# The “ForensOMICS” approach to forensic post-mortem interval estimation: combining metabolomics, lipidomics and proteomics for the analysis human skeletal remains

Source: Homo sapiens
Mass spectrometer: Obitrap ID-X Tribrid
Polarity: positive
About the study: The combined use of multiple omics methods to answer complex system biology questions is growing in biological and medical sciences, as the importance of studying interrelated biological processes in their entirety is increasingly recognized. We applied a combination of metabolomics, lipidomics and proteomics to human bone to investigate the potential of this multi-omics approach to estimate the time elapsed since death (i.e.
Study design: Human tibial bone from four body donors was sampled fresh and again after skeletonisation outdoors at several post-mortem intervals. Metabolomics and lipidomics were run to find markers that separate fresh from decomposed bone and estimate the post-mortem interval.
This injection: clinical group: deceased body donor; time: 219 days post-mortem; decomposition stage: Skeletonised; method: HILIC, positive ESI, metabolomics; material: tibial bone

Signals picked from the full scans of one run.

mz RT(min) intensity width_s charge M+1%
325.1474 2.36 4.8e5 4 1 22
709.8209 2.40 1.6e6 5 3 105
671.1267 2.40 1.4e6 5 3 102
685.8018 2.40 1.3e6 4 3 89
724.4965 2.40 1.1e6 5 3 128
214.2523 2.40 6.9e5 3 1 15
997.6733 2.40 5.6e5 5 2 103
230.2471 2.40 4.7e5 3 - -
200.2367 2.40 4.0e5 3 - -
527.9030 2.40 3.9e5 29 - -
700.4774 2.41 6.6e5 6 1 37
739.1719 2.43 6.0e5 6 3 108
701.1463 2.43 4.9e5 5 - -
700.8118 2.44 8.1e5 5 1 15
715.1529 2.45 6.4e5 5 3 111
144.9816 2.45 4.8e5 19 - -
753.8470 2.45 3.8e5 5 3 131
729.8282 2.45 3.2e5 5 3 158
296.1694 2.50 9.4e5 3 1 11
209.1376 2.50 3.5e5 6 - -
637.4666 2.56 1.3e6 20 - -
312.2007 2.58 4.1e5 4 - -
681.4925 2.59 1.1e6 16 - -
593.4405 2.59 9.6e5 27 - -
549.4145 2.59 7.1e5 26 - -
579.4247 2.59 6.4e5 17 - -
616.4568 2.59 3.9e5 20 - -
513.3858 2.59 3.3e5 15 2 66
144.9817 2.60 1.2e6 3 - -
182.0918 2.60 7.1e5 2 - -
282.0752 2.60 5.7e5 5 1 22
146.9798 2.60 4.9e5 3 - -
446.2586 2.60 4.1e5 2 - -
298.0701 2.60 4.0e5 3 - -
402.2329 2.60 3.7e5 3 - -
245.1124 2.60 3.7e5 2 - -
268.1800 2.61 1.0e6 3 - -
385.3786 2.61 7.5e5 4 - -
133.0851 2.61 5.1e5 4 - -
211.1071 2.61 3.4e5 5 - -
239.1482 2.63 1.8e7 3 - -
388.2538 2.63 1.2e7 3 1 18
432.2794 2.63 1.2e7 3 1 20
344.2272 2.63 1.1e7 3 1 17
283.1743 2.63 1.1e7 3 1 13
476.3055 2.63 9.7e6 3 1 23
520.3313 2.63 7.5e6 3 1 24
300.2008 2.63 5.9e6 3 1 13
327.2004 2.63 5.0e6 3 1 15
564.3572 2.63 4.9e6 3 1 29
608.3834 2.63 3.3e6 3 1 28
371.2272 2.63 1.9e6 3 1 17
177.1116 2.63 1.6e6 3 1 8
349.1827 2.63 1.1e6 3 1 17
305.1562 2.63 1.1e6 4 1 17
243.1331 2.63 8.9e5 3 1 14
393.2092 2.63 8.7e5 3 1 29
415.2533 2.63 6.1e5 3 1 36
284.2058 2.63 6.0e5 4 - -
328.2321 2.63 4.8e5 3 - -
296.1750 2.63 3.8e5 3 - -
338.1853 2.63 3.4e5 3 - -
195.1221 2.64 2.8e7 3 1 9
133.0855 2.64 2.9e6 3 1 5
652.4095 2.64 1.9e6 5 1 31
261.1301 2.64 1.0e6 3 1 14
324.1696 2.64 8.1e5 3 1 22
437.2348 2.64 7.3e5 3 1 16
256.1747 2.64 6.0e5 3 - -
481.2609 2.64 5.3e5 3 1 29
240.1489 2.65 1.4e7 3 1 18
217.1040 2.65 3.1e6 4 1 7
696.4356 2.65 1.2e6 4 1 30
231.1597 2.65 8.3e5 3 - -
160.1691 2.65 7.7e5 3 1 18
740.4618 2.65 6.8e5 5 1 36
300.2888 2.66 1.1e6 3 1 23
146.0596 2.66 3.5e5 3 - -
290.2681 2.67 3.4e5 3 - -
130.1586 2.68 9.2e6 3 1 8
445.2873 2.68 1.3e6 3 2 45
152.0814 2.68 1.2e6 3 1 7
423.2744 2.68 1.1e6 3 2 48
401.2613 2.68 8.0e5 3 2 46
784.4877 2.68 6.6e5 3 1 29
210.1271 2.68 4.8e5 3 1 15
828.5135 2.68 4.6e5 3 1 41
392.7482 2.68 4.0e5 3 2 39
872.5392 2.68 3.5e5 3 1 50
179.1537 2.68 3.4e5 5 - -
274.2732 2.68 3.3e5 3 - -
467.3002 2.69 1.3e6 3 2 39
489.3133 2.70 1.1e6 5 2 43
173.0779 2.71 3.6e6 4 1 7
151.0960 2.71 2.6e6 4 1 6
188.2003 2.71 5.7e5 3 1 11
511.3260 2.73 9.6e5 5 2 58
555.3519 2.74 1.7e6 5 2 53
533.3390 2.74 1.5e6 5 2 38
155.1538 2.74 3.4e5 6 - -
165.1381 2.75 4.0e5 4 - -
621.3911 2.76 3.2e6 5 2 59
599.3781 2.76 2.5e6 5 2 69
577.3650 2.76 2.3e6 4 2 52
298.1542 2.76 3.6e5 4 1 26
227.1747 2.79 1.1e6 4 1 15
494.8105 2.79 4.1e5 2 - -
150.1272 2.79 4.0e5 4 - -
665.4175 2.80 4.3e6 4 2 66
687.4303 2.80 3.9e6 5 2 75
643.4043 2.80 3.2e6 5 2 72
208.1074 2.80 3.4e5 3 - -
478.9738 2.82 1.4e6 5 3 76
464.2984 2.82 8.7e5 5 3 66
709.4435 2.83 3.2e6 5 2 77
121.0392 2.83 2.9e6 4 1 7
139.0497 2.83 1.4e6 4 - -
731.4566 2.85 2.7e6 4 2 70
753.4693 2.85 2.4e6 5 2 73
493.6491 2.85 2.3e6 6 3 68
141.1381 2.85 5.5e5 2 1 9
508.3242 2.86 2.4e6 6 3 70
775.4823 2.86 1.5e6 6 2 87
141.1380 2.88 6.4e5 3 - -
173.4597 2.88 5.9e5 3 - -
204.1223 2.88 4.5e5 4 - -
522.9995 2.89 3.1e6 6 3 82
537.6747 2.89 3.0e6 4 3 78
509.3272 2.89 4.7e5 6 - -
145.0966 2.89 4.2e5 16 - -
797.4951 2.90 1.1e6 6 2 104
552.3500 2.91 2.3e6 4 3 87
819.5080 2.91 1.1e6 4 2 86
231.0966 2.91 3.9e5 3 - -
253.0785 2.91 3.6e5 3 - -
567.0253 2.92 2.1e6 4 3 79
581.7008 2.92 1.6e6 6 3 82
841.5210 2.92 9.1e5 4 2 94
863.5340 2.92 6.9e5 6 2 89
126.0545 2.92 4.9e5 6 - -
139.1224 2.93 5.7e5 5 1 11
130.1585 2.94 5.0e6 5 - -
596.3762 2.96 1.4e6 6 3 82
625.7270 2.96 1.1e6 5 3 109
611.0517 2.96 1.1e6 5 3 113
170.0959 2.96 8.8e5 2 1 9
640.4025 2.96 8.2e5 4 3 100
191.0921 2.96 7.9e5 4 1 9
885.5470 2.96 5.4e5 5 2 93
160.0963 2.96 5.4e5 3 1 6
907.5601 2.96 5.0e5 5 2 64
173.4616 2.96 4.7e5 2 - -
929.5732 2.96 4.7e5 2 2 68
181.1329 2.96 4.1e5 2 - -
131.1619 2.96 4.1e5 5 - -
267.1307 2.99 4.5e5 5 1 13
134.0708 3.00 5.5e5 4 - -
311.2432 3.00 4.7e5 4 1 17
145.0967 3.03 8.3e6 4 1 7
127.0861 3.03 1.2e6 4 1 6
103.0862 3.03 9.1e5 4 1 5
167.0785 3.03 5.4e5 3 - -
203.1173 3.09 3.5e5 4 - -
161.1068 3.10 7.4e5 4 1 13
127.1225 3.11 2.4e6 4 1 5
126.0545 3.11 6.3e5 10 - -
167.0810 3.11 3.5e5 3 - -
211.1071 3.11 3.3e5 6 1 15
490.2850 3.13 5.6e5 5 1 23
534.3108 3.13 3.8e5 7 1 24
125.1069 3.14 7.4e5 3 1 9
159.0759 3.15 3.3e5 4 - -
130.1586 3.16 1.8e6 5 - -
232.0784 3.16 1.7e6 3 1 14
446.2588 3.16 9.5e5 4 1 15
144.9817 3.16 5.6e5 15 - -
115.1226 3.16 4.7e5 3 - -
402.2329 3.17 8.2e5 5 1 18
297.2276 3.17 4.3e5 3 1 13
149.1069 3.22 7.7e5 4 1 9
178.1334 3.23 9.1e5 3 1 10
225.1591 3.24 6.1e5 5 1 13
358.2066 3.24 5.5e5 6 1 14
203.1173 3.26 9.6e5 3 1 13
113.1069 3.26 3.7e5 5 1 8
188.1275 3.27 3.1e6 3 1 10
142.1222 3.27 3.8e5 3 - -
102.1273 3.28 7.2e5 3 1 10
183.0911 3.29 5.4e5 4 1 13
197.0915 3.29 3.5e5 5 1 14
126.0545 3.30 6.0e5 16 - -
314.1800 3.30 4.6e5 5 1 13
297.1535 3.30 4.5e5 5 1 15
178.0718 3.30 3.9e5 4 1 7
189.1016 3.30 3.2e5 4 - -
149.1068 3.33 6.8e5 5 1 10
253.1274 3.33 5.4e5 6 1 10
343.2948 3.33 3.6e5 5 1 23
298.1851 3.36 7.8e5 4 1 13
275.1092 3.36 6.3e5 4 - -
